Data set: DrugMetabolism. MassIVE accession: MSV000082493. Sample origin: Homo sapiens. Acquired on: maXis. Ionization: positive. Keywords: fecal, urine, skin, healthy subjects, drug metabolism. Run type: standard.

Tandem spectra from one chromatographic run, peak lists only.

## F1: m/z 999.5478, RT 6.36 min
686.432; 8
685.436; 20
339.218; 2
339.107; 4
338.111; 16
337.105; 100

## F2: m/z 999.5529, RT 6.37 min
686.419; 4
685.438; 22
658.393; 2
526.755; 2
338.112; 22
337.105; 100
107.009; 2
101.094; 2

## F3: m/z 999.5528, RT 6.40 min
999.546; 4
687.430; 2
686.440; 5
685.439; 15
339.101; 2
338.110; 23
337.105; 100
337.050; 3

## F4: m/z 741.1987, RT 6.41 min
505.099; 23
504.105; 47
503.112; 88
433.299; 21
431.089; 10
430.093; 24
429.090; 25
416.037; 22
415.032; 14
361.023; 14
359.026; 45
356.070; 15
355.074; 32
342.021; 15
300.061; 32
299.061; 100
295.106; 11
281.051; 37
240.094; 10
239.093; 40
167.060; 11
149.042; 14

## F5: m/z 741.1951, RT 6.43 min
506.090; 7
505.105; 17
504.103; 23
503.106; 49
431.089; 9
430.087; 15
429.088; 31
417.036; 9
415.037; 18
361.027; 12
359.029; 39
355.072; 33
344.975; 7
301.061; 7
300.062; 20
299.062; 100
282.050; 7
281.054; 18
240.095; 7
239.093; 12
167.056; 7
149.044; 7

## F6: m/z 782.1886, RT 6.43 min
782.190; 100
742.250; 11
495.268; 10
430.087; 10
374.093; 18
373.105; 20
372.104; 31
371.099; 26
361.026; 25
360.031; 11
358.066; 26
357.067; 13
356.075; 25
355.066; 15
341.019; 10
337.100; 28
302.163; 12
301.062; 15
299.062; 16
283.055; 17
267.990; 10
233.183; 13

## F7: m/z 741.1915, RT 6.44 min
506.101; 15
505.105; 16
504.110; 44
503.105; 68
431.086; 17
430.090; 39
429.087; 62
416.043; 14
415.037; 20
359.027; 48
356.069; 12
355.072; 36
344.979; 10
302.062; 10
301.052; 13
300.063; 47
299.062; 100
281.049; 14
240.094; 11
239.092; 22
225.041; 13
167.055; 21

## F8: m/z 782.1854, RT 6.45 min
782.180; 100
779.253; 26
778.240; 33
688.918; 23
663.451; 37
607.394; 36
522.238; 32
450.126; 24
447.085; 30
445.115; 37
373.125; 25
373.102; 29
372.109; 37
371.096; 33
357.065; 40
355.075; 65
353.002; 25
338.124; 27
337.108; 38
301.065; 29
287.005; 40
124.086; 36

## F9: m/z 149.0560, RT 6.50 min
149.058; 100
133.073; 4
123.961; 4
121.076; 5
116.969; 11
105.028; 5
88.036; 5

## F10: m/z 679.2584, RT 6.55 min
664.461; 2
367.144; 5
366.139; 23
365.136; 100
338.107; 8
337.105; 27

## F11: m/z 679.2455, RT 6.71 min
367.146; 4
366.138; 27
365.137; 100
338.109; 13
337.104; 49
180.012; 2

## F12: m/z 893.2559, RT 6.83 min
503.111; 11
447.125; 26
446.116; 32
445.122; 36
431.093; 10
430.091; 11
429.087; 24
373.095; 25
372.102; 25
371.102; 67
361.028; 13
359.032; 23
357.063; 18
356.070; 40
355.071; 100
300.060; 14
299.065; 21
285.013; 21
281.051; 19
239.091; 11
223.063; 14
167.054; 11

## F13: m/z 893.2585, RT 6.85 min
519.143; 13
447.113; 15
446.125; 24
445.119; 33
430.095; 17
415.038; 13
373.102; 16
372.105; 17
371.103; 61
359.026; 24
357.071; 20
356.076; 30
355.071; 100
301.066; 13
300.060; 17
299.063; 40
297.085; 23
285.010; 12
281.052; 20
239.093; 23
223.057; 15
167.051; 13

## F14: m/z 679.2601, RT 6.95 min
663.438; 2
367.139; 3
366.139; 29
365.137; 100
338.106; 10
337.105; 43

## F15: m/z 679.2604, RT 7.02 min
367.141; 3
366.142; 21
365.137; 100
339.111; 3
338.104; 10
337.107; 34

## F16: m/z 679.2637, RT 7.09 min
367.144; 6
366.141; 34
365.136; 100
338.115; 7
337.104; 61
306.821; 2
197.088; 3

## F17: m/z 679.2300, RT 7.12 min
367.142; 6
366.140; 16
365.136; 100
338.106; 7
337.105; 47

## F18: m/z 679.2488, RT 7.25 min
663.453; 3
367.145; 7
366.138; 22
365.137; 100
339.112; 3
338.111; 7
337.105; 46

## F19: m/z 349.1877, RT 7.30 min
347.232; 51
347.164; 100
321.066; 51
301.079; 46
293.131; 54
291.029; 69
288.909; 71
282.027; 69
264.861; 57
257.002; 49
249.973; 54
225.115; 66
222.860; 57
214.982; 71
184.090; 86

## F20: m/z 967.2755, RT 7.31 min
949.233; 11
504.104; 24
503.096; 23
446.121; 26
445.119; 27
431.084; 14
430.090; 33
429.126; 18
429.090; 63
373.096; 20
371.101; 48
359.026; 28
357.073; 18
356.069; 41
355.070; 100
300.060; 21
299.062; 21
297.080; 19
285.009; 19
281.053; 13
267.000; 18
239.091; 15

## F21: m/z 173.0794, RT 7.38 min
173.079; 100
147.090; 6
139.979; 7
133.926; 12
131.929; 8
113.092; 8
92.903; 7

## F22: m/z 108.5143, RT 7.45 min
97.005; 100
92.045; 42

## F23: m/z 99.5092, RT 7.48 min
98.004; 29
97.098; 7
97.006; 100
96.005; 7
88.998; 18
88.000; 34
87.001; 6
79.991; 15

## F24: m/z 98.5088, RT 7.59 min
97.006; 18
96.006; 86
95.007; 6
91.944; 6
90.944; 16
89.934; 7
88.950; 5
88.000; 8
87.000; 100

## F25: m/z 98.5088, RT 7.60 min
96.006; 63
95.008; 7
90.928; 11
88.999; 10
88.959; 6
88.001; 21
87.001; 100
77.995; 19
